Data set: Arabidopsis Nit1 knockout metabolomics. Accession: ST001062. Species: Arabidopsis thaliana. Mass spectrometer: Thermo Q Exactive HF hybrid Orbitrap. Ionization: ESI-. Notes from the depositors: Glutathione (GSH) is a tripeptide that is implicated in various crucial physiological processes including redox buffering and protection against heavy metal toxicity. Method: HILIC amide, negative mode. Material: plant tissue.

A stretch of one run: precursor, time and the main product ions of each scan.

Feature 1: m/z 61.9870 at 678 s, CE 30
(61.9870,100%)

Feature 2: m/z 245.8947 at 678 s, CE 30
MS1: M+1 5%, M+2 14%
(61.9870,100%)
(153.9081,1%)
(199.9013,42%)
(217.0642,4%)
(245.8948,43%)

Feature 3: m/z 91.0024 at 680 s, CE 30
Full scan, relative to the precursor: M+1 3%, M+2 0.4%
(53.4292,81%)
(62.1177,100%)
(65.5376,92%)

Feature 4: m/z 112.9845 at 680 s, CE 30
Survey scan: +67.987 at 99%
(52.0775,76%)
(60.9857,76%)
(68.9946,100%)
(83.9027,72%)
(85.0279,84%)
(85.1004,83%)

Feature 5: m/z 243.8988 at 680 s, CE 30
(61.9870,100%)
(103.9191,6%)
(105.9234,2%)
(149.9120,3%)
(151.9153,4%)
(197.9061,49%)
(213.9164,2%)
(215.9201,8%)
(243.8994,45%)

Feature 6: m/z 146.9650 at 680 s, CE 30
(61.9870,100%)
(102.9476,5%)

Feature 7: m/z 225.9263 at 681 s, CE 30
(61.9870,100%)
(225.9265,59%)

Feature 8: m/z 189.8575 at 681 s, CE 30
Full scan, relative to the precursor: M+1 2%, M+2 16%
(61.9871,16%)
(101.9507,2%)
(143.8642,100%)
(161.8750,46%)
(189.8576,14%)

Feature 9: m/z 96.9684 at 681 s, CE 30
(78.9578,100%)
(96.9684,15%)

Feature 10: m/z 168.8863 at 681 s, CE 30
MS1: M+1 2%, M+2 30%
(61.9870,9%)
(122.8931,100%)

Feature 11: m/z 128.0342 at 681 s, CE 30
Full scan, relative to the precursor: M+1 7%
(69.0021,3%)
(69.3842,3%)
(73.4017,4%)
(100.3047,3%)
(128.0342,100%)

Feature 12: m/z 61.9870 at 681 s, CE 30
(61.9870,100%)

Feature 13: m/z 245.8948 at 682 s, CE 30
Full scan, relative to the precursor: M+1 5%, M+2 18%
(61.9870,100%)
(63.9913,1%)
(153.9080,1%)
(199.9014,39%)
(217.0599,2%)
(217.0802,2%)
(245.8948,36%)

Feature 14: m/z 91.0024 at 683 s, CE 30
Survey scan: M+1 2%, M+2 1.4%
(61.0893,90%)
(63.5354,88%)
(64.7041,91%)
(86.3360,100%)

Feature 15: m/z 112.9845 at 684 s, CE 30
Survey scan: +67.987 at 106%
(51.1993,86%)
(68.9942,100%)
(77.3495,92%)
(81.9093,94%)

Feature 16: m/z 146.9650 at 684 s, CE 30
(58.9575,1%)
(61.9870,100%)
(87.9238,1%)
(102.9474,2%)

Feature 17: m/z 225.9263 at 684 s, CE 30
(61.9870,100%)
(225.9264,65%)

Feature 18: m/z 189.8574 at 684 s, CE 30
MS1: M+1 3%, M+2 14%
(61.9871,16%)
(101.9508,2%)
(143.8642,100%)
(161.8749,49%)
(189.8575,15%)

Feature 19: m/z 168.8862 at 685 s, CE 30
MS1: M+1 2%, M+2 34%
(61.9870,9%)
(122.8931,100%)
(122.9143,1%)

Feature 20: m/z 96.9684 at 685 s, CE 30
(78.9578,100%)
(79.9557,1%)
(96.9684,14%)

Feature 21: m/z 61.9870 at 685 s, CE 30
(61.9870,100%)

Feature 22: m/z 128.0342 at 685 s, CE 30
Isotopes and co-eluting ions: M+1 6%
(50.4032,2%)
(74.4090,3%)
(77.3764,2%)
(107.1474,2%)
(128.0343,100%)

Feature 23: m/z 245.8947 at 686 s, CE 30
(61.9870,100%)
(153.9079,1%)
(199.9012,38%)
(245.8947,37%)

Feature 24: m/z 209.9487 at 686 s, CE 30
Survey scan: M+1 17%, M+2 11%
(61.9870,100%)
(148.9490,1%)
(168.1833,1%)
(209.9486,71%)

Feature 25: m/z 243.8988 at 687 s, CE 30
(61.9870,100%)
(103.9191,7%)
(105.9240,3%)
(149.9124,3%)
(151.9162,4%)
(181.9166,1%)
(195.9061,1%)
(197.9061,42%)
(213.9164,2%)
(215.9205,8%)
(243.8994,39%)

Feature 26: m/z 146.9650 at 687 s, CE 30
(58.9576,1%)
(61.9870,100%)
(102.9475,5%)

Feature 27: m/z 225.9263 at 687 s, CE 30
(61.9870,100%)
(225.9265,62%)

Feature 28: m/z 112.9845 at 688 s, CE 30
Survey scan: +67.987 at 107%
(52.9383,100%)
(60.9045,94%)
(73.9557,100%)

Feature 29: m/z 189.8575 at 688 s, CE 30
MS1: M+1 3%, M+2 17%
(61.9871,16%)
(101.9507,2%)
(143.8642,100%)
(161.8750,46%)
(189.8577,14%)

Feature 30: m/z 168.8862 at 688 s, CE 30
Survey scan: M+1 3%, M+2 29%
(61.9870,9%)
(122.8712,1%)
(122.8931,100%)

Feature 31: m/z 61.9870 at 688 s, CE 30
(61.9870,100%)

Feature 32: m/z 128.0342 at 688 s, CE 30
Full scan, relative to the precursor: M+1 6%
(73.6080,3%)
(77.4535,3%)
(81.5834,3%)
(99.9439,3%)
(103.0009,3%)
(119.3173,3%)
(128.0342,100%)

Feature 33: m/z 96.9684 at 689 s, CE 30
(78.9578,100%)
(79.9564,1%)
(96.9685,14%)

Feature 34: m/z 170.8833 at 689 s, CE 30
(61.9870,9%)
(122.8932,2%)
(124.8901,100%)
(124.9120,1%)

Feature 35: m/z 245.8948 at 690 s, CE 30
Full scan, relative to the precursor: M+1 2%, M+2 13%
(61.9870,100%)
(63.9916,1%)
(153.9068,1%)
(199.9015,32%)
(245.8950,35%)

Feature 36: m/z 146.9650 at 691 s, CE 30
(61.9870,100%)
(102.9479,5%)

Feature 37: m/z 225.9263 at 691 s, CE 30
(61.9870,100%)
(216.4460,1%)
(225.9264,65%)

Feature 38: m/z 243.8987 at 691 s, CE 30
(61.9870,100%)
(103.9190,8%)
(105.9162,1%)
(105.9241,3%)
(149.9120,3%)
(151.9151,5%)
(181.9161,1%)
(195.9053,2%)
(197.9061,47%)
(213.9161,2%)
(215.9201,8%)
(243.8994,40%)

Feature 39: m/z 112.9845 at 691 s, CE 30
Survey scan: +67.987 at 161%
(50.1532,96%)
(66.9742,89%)
(72.5896,100%)
(92.9426,89%)
(95.9039,93%)
(97.5589,93%)

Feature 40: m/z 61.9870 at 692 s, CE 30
(61.9870,100%)

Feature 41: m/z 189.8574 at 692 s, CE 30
(61.9870,15%)
(101.9506,2%)
(141.8671,1%)
(143.8642,100%)
(161.8750,47%)
(189.8575,15%)

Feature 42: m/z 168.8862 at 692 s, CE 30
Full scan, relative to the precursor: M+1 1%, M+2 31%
(61.9870,8%)
(122.8710,1%)
(122.8931,100%)

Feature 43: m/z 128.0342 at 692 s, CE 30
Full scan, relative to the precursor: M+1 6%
(52.1727,3%)
(54.8417,3%)
(57.3376,3%)
(61.2573,3%)
(62.7971,3%)
(68.3933,4%)
(75.1120,3%)
(76.1220,3%)
(116.1667,3%)
(128.0342,100%)

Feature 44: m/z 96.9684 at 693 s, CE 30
(73.3201,1%)
(78.9578,100%)
(96.9683,15%)

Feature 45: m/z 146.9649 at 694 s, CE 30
(56.9197,1%)
(61.9870,100%)
(87.9242,1%)
(102.9476,7%)
(103.9069,1%)

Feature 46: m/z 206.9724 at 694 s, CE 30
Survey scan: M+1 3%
(61.9872,2%)
(75.0021,2%)
(102.9116,1%)
(118.9920,38%)
(160.8658,2%)
(160.9165,6%)
(161.0454,2%)
(162.9821,100%)
(206.9725,32%)

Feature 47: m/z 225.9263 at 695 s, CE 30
(61.9870,100%)
(225.9264,60%)

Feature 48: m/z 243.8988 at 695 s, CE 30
(61.9870,100%)
(103.9191,8%)
(105.9240,2%)
(149.9121,3%)
(151.9160,5%)
(195.9056,2%)
(197.9060,47%)
(213.9161,2%)
(215.9200,9%)
(243.8993,42%)

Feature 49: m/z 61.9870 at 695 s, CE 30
(61.9870,100%)

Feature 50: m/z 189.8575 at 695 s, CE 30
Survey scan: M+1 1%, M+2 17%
(61.9870,16%)
(101.9509,2%)
(143.8642,100%)
(161.8749,48%)
(189.8575,15%)

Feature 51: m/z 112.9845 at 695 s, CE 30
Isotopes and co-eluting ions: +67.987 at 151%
(51.8954,85%)
(70.7593,86%)
(109.1646,100%)

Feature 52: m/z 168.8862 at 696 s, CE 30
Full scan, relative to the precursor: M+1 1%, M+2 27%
(61.9870,10%)
(122.8713,1%)
(122.8931,100%)

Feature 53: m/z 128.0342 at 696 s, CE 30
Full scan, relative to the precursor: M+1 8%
(56.5503,3%)
(60.5660,3%)
(67.3733,2%)
(128.0342,100%)

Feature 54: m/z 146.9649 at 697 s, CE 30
(58.9578,2%)
(61.9870,100%)
(102.9475,6%)
(103.1530,1%)

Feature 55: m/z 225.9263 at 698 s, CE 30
(61.9870,100%)
(225.9264,62%)

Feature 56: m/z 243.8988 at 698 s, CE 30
(61.9870,100%)
(103.9191,9%)
(105.9170,1%)
(105.9238,3%)
(149.9122,4%)
(151.9164,5%)
(195.9059,2%)
(197.9061,48%)
(213.9161,3%)
(215.9203,10%)
(243.8993,43%)

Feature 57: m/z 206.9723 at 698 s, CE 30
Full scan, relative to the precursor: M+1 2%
(52.0632,1%)
(61.9871,1%)
(75.0021,2%)
(118.9918,35%)
(160.8663,3%)
(160.9163,6%)
(161.0453,1%)
(162.9821,100%)
(206.9724,30%)

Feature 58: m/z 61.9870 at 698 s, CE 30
(61.9870,100%)

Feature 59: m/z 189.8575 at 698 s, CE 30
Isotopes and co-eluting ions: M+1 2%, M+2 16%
(61.9870,15%)
(101.9508,2%)
(143.8642,100%)
(161.8749,47%)
(189.8575,14%)

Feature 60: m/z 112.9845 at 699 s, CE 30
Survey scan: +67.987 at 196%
(56.1439,77%)
(68.9945,100%)
(75.5263,83%)

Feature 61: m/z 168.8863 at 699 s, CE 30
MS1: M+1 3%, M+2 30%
(61.9871,10%)
(122.8720,1%)
(122.8931,100%)

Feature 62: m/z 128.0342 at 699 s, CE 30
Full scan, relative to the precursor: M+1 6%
(50.3826,2%)
(58.1379,2%)
(87.6367,2%)
(117.0959,2%)
(128.0342,100%)

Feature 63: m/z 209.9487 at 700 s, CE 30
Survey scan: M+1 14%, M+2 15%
(61.9870,100%)
(111.1350,1%)
(127.8696,2%)
(209.9488,68%)
